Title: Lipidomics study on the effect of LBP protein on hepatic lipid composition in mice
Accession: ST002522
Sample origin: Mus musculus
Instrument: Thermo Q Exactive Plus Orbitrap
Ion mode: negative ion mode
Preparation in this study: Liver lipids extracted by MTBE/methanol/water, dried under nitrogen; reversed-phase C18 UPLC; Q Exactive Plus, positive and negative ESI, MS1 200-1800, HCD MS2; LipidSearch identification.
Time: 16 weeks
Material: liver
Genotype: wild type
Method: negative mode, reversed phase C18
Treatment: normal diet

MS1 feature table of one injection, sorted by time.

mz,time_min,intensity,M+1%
508.9561,1.20,5.9e4,-
538.8782,1.20,5.7e4,-
674.7089,1.20,4.9e4,-
215.0655,1.20,4.8e4,-
660.7763,1.22,2.3e5,-
536.8800,1.22,1.8e5,-
464.8018,1.22,1.8e5,-
548.7626,1.22,1.6e5,-
468.8929,1.22,1.5e5,-
410.8913,1.22,1.4e5,-
744.7371,1.22,1.3e5,-
534.7873,1.22,1.3e5,-
700.7114,1.22,1.1e5,-
450.8264,1.22,9.2e4,-
330.8775,1.22,9.1e4,-
594.7881,1.22,8.4e4,-
501.3188,1.22,7.7e4,-
540.7310,1.22,6.9e4,-
606.7217,1.22,6.7e4,-
380.9693,1.22,6.3e4,-
207.0645,1.22,6.3e4,-
524.9301,1.22,5.7e4,-
720.7741,1.22,5.7e4,-
548.8916,1.22,5.1e4,-
257.1011,1.22,4.5e4,-
243.1947,1.22,4.5e4,-
716.6853,1.22,4.5e4,-
236.1036,1.24,2.3e5,-
592.7895,1.24,1.5e5,-
646.8017,1.24,8.2e4,-
510.8260,1.24,8.0e4,-
361.1607,1.24,6.2e4,-
746.7362,1.24,6.2e4,-
284.9975,1.24,6.1e4,-
499.3052,1.24,6.0e4,-
240.1303,1.24,6.0e4,-
676.7501,1.26,9.6e4,-
618.7491,1.26,8.8e4,-
396.9434,1.26,8.3e4,-
470.0211,1.26,7.7e4,-
377.1346,1.26,7.1e4,-
592.9177,1.26,7.1e4,-
464.9303,1.26,7.0e4,-
259.9981,1.26,6.8e4,-
480.9042,1.26,5.6e4,-
421.1606,1.26,5.5e4,-
686.7372,1.26,5.3e4,-
232.0210,1.28,1.4e5,-
221.1528,1.28,1.4e5,-
426.8652,1.28,9.1e4,-
370.8121,1.28,9.0e4,-
297.1508,1.28,9.0e4,-
538.8508,1.28,6.5e4,-
405.1868,1.28,5.6e4,-
550.7616,1.28,5.3e4,-
426.8366,1.30,1.1e5,-
473.2359,1.30,8.8e4,-
390.2371,1.30,6.5e4,-
326.9302,1.30,5.1e4,-
578.7864,1.30,4.8e4,-
382.8391,1.33,8.5e4,-
314.2396,1.33,6.1e4,-
243.9662,1.33,5.5e4,-
248.9227,1.33,5.0e4,-
312.9823,1.33,4.7e4,-
666.0564,1.35,2.2e5,49
322.1637,1.35,8.7e4,-
643.2851,1.35,7.7e4,-
386.9025,1.35,7.2e4,-
470.8907,1.35,4.8e4,-
424.9955,1.35,4.7e4,-
502.9802,1.35,3.7e4,-
703.2462,1.37,1.5e5,40
267.9615,1.37,6.9e4,-
254.8908,1.37,6.3e4,-
440.9693,1.37,6.1e4,-
771.2333,1.37,5.3e4,-
513.3399,1.37,5.2e4,-
494.8240,1.37,5.0e4,-
311.1664,1.40,2.3e5,18
454.8892,1.40,9.2e4,-
470.8627,1.40,8.0e4,-
787.2077,1.40,5.0e4,-
586.3120,1.42,2.2e5,28
555.2696,1.42,1.1e5,37
687.2717,1.42,9.2e4,-
606.2210,1.42,6.7e4,-
456.1023,1.42,4.6e4,-
430.9281,1.42,4.0e4,-
576.9434,1.42,3.9e4,-
295.1895,1.42,3.7e4,-
595.2859,1.44,2.4e5,31
432.2185,1.44,1.0e5,-
531.2691,1.44,8.2e4,-
448.9566,1.44,4.6e4,-
498.2598,1.46,1.9e5,34
582.2208,1.46,8.0e4,-
342.8757,1.46,6.9e4,-
340.1226,1.46,4.2e4,-
344.0302,1.46,3.8e4,-
